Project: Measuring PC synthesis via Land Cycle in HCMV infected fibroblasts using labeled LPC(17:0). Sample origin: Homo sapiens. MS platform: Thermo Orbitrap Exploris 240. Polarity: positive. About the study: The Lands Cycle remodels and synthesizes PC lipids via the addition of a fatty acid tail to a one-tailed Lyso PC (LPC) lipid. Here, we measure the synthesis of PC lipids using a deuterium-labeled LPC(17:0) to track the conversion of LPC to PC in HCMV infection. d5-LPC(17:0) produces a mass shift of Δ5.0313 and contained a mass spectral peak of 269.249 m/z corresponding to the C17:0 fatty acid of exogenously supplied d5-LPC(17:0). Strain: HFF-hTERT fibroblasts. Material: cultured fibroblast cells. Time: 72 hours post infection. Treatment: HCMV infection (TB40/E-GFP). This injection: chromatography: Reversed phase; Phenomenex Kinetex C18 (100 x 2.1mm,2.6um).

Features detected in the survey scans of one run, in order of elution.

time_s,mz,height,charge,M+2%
704,536.4000,9.8e4,-,-
705,877.7255,1.1e6,1,24
705,893.6993,1.5e5,1,-
705,880.8328,9.8e5,1,24
705,878.8104,3.9e5,-,-
705,889.8039,2.6e5,-,-
705,889.7255,1.8e5,1,25
705,448.2692,1.0e5,-,-
706,915.8211,2.1e5,-,-
706,698.6813,2.0e5,-,-
706,959.8758,2.0e5,-,-
706,909.7740,1.0e5,-,-
706,619.5424,6.3e5,1,10
706,946.7857,9.7e4,-,-
707,735.5476,2.0e5,1,-
708,784.6969,4.1e5,1,18
708,741.6287,1.8e5,1,-
708,736.6967,1.7e5,1,-
708,657.5580,1.5e5,-,-
708,652.6027,1.4e5,-,-
708,699.6842,1.2e5,-,-
708,974.8991,8.4e4,-,-
708,969.8671,8.6e5,-,-
708,884.7699,6.2e5,1,-
708,870.7564,5.8e5,1,-
708,867.7330,5.4e5,1,-
708,756.6656,3.4e5,1,-
708,948.8826,1.9e5,-,-
708,770.6805,1.3e5,-,-
708,952.9049,9.2e4,-,-
708,521.3665,9.1e4,-,-
708,895.7000,8.4e4,-,-
709,869.8324,1.1e5,1,-
709,933.7131,9.9e4,-,-
710,911.8795,7.9e5,1,23
710,897.8629,2.2e5,-,-
710,517.4464,8.7e4,-,-
710,968.8637,1.2e6,-,-
710,892.8327,1.1e6,1,-
710,902.8178,7.1e5,-,-
